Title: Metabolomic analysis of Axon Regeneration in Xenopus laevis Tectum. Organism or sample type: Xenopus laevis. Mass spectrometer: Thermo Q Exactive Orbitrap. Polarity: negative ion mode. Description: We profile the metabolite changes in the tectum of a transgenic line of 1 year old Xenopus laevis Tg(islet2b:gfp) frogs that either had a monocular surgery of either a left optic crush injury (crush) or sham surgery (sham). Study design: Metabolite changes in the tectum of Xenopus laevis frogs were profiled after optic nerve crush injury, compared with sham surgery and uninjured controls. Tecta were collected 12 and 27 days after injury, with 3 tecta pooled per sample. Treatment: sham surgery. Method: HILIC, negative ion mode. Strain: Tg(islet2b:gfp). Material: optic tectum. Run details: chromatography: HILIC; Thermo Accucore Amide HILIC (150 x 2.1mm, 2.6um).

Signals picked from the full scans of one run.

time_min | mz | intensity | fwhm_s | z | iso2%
1.27 | 124.983 | 7.9e4 | 25 | - | -
1.27 | 198.040 | 7.9e4 | 4 | - | -
1.27 | 860.594 | 7.5e4 | 21 | 1 | -
1.27 | 138.005 | 7.4e4 | 8 | - | -
1.27 | 258.819 | 7.3e4 | 14 | - | -
1.27 | 110.975 | 7.0e4 | 16 | - | -
1.27 | 245.895 | 5.8e4 | 16 | - | -
1.27 | 155.873 | 5.8e4 | 7 | - | -
1.27 | 818.565 | 5.1e4 | 12 | - | -
1.27 | 248.922 | 5.1e4 | 45 | - | -
1.27 | 198.850 | 4.7e4 | 8 | - | -
1.27 | 162.913 | 4.7e4 | 7 | - | -
1.27 | 854.674 | 4.6e4 | 24 | - | -
1.27 | 111.978 | 3.9e4 | 30 | - | -
1.27 | 488.075 | 3.7e4 | 6 | - | -
1.27 | 241.171 | 3.5e4 | 12 | - | -
1.28 | 172.083 | 4.0e5 | 20 | - | -
1.28 | 165.019 | 1.2e5 | 26 | - | -
1.28 | 226.824 | 8.8e4 | 19 | - | -
1.28 | 210.062 | 7.7e4 | 8 | - | -
1.28 | 158.990 | 6.6e4 | 28 | - | -
1.28 | 129.018 | 5.6e4 | 51 | - | -
1.28 | 195.817 | 3.8e4 | 12 | - | -
1.30 | 196.811 | 3.8e5 | 25 | - | -
1.30 | 162.838 | 3.4e5 | 4 | - | -
1.30 | 216.880 | 5.4e4 | 8 | - | -
1.32 | 99.925 | 2.3e5 | 30 | - | -
1.32 | 82.953 | 1.6e5 | 7 | - | -
1.32 | 183.006 | 5.5e4 | 9 | - | -
1.32 | 172.074 | 3.9e4 | 10 | - | -
1.34 | 91.011 | 1.0e5 | 6 | - | -
1.34 | 90.993 | 8.7e4 | 5 | - | -
1.34 | 103.014 | 7.3e4 | 95 | - | -
1.34 | 180.899 | 5.7e4 | 7 | - | -
1.35 | 145.050 | 3.1e5 | 16 | - | -
1.35 | 146.965 | 2.8e5 | 32 | - | -
1.35 | 129.975 | 1.5e5 | 27 | - | -
1.35 | 119.946 | 1.4e5 | 58 | - | -
1.35 | 178.977 | 1.2e5 | 6 | - | -
1.35 | 84.989 | 6.4e4 | 5 | - | -
1.35 | 146.996 | 6.0e4 | 30 | - | -
1.35 | 121.943 | 5.4e4 | 58 | - | -
1.37 | 117.055 | 6.5e4 | 30 | - | -
1.41 | 89.023 | 5.2e5 | 176 | - | -
1.41 | 75.007 | 2.5e5 | 133 | - | -
1.41 | 143.034 | 4.6e4 | 76 | - | -
1.41 | 172.065 | 4.3e4 | 23 | - | -
1.44 | 162.838 | 2.7e5 | 8 | - | -
1.44 | 177.012 | 1.2e5 | 18 | - | -
1.44 | 210.025 | 7.1e4 | 26 | - | -
1.44 | 91.014 | 6.3e4 | 10 | - | -
1.44 | 163.024 | 6.3e4 | 25 | - | -
1.46 | 142.928 | 5.9e5 | 10 | - | -
1.46 | 132.899 | 5.0e5 | 4 | - | -
1.46 | 146.921 | 3.4e5 | 21 | - | -
1.46 | 264.136 | 3.1e5 | 55 | - | -
1.46 | 183.006 | 7.9e4 | 8 | - | -
1.46 | 218.049 | 3.4e4 | 18 | - | -
1.48 | 82.953 | 2.0e5 | 5 | - | -
1.48 | 156.056 | 1.7e5 | 16 | - | -
1.48 | 197.803 | 1.2e5 | 14 | - | -
1.48 | 195.805 | 8.2e4 | 10 | - | -
1.48 | 144.919 | 6.7e4 | 15 | - | -
1.48 | 199.799 | 6.0e4 | 8 | - | -
1.48 | 789.530 | 4.2e4 | 26 | - | -
1.48 | 155.045 | 3.8e4 | 25 | - | -
1.48 | 114.989 | 3.8e4 | 61 | - | -
1.48 | 87.727 | 3.3e4 | 22 | - | -
1.49 | 149.993 | 3.8e5 | 29 | - | -
1.49 | 144.991 | 3.4e4 | 37 | - | -
1.51 | 115.020 | 6.3e5 | 25 | - | -
1.51 | 193.035 | 2.6e5 | 28 | - | -
1.51 | 147.029 | 1.7e5 | 26 | - | -
1.51 | 159.066 | 7.9e4 | 70 | - | -
1.51 | 131.034 | 7.0e4 | 7 | - | -
1.51 | 107.993 | 5.1e4 | 34 | - | -
1.51 | 160.022 | 4.3e4 | 23 | - | -
1.53 | 145.050 | 2.6e5 | 28 | - | -
1.53 | 114.019 | 1.1e5 | 4 | - | -
1.53 | 137.035 | 3.3e4 | 30 | - | -
1.55 | 133.991 | 1.2e5 | 13 | - | -
1.55 | 129.055 | 1.0e5 | 22 | - | -
1.55 | 134.046 | 1.0e5 | 16 | - | -
1.55 | 185.003 | 5.6e4 | 10 | - | -
1.55 | 172.057 | 4.6e4 | 19 | - | -
1.56 | 118.926 | 1.4e5 | 10 | - | -
1.56 | 118.931 | 4.3e4 | 24 | - | -
1.58 | 162.838 | 3.2e5 | 8 | 1 | -
1.58 | 151.990 | 1.1e5 | 29 | - | -
1.58 | 182.004 | 6.1e4 | 31 | - | -
1.58 | 155.011 | 5.7e4 | 35 | - | -
1.58 | 378.151 | 5.3e4 | 27 | - | -
1.58 | 213.880 | 4.5e4 | 25 | - | -
1.60 | 132.899 | 7.0e5 | 8 | - | -
1.60 | 155.865 | 6.7e5 | 16 | - | -
1.60 | 235.084 | 6.2e5 | 22 | 1 | -
1.60 | 137.891 | 5.2e5 | 6 | - | -
1.60 | 146.921 | 4.8e5 | 24 | - | -
1.60 | 117.918 | 4.5e5 | 37 | - | -
1.60 | 99.925 | 2.8e5 | 6 | - | -
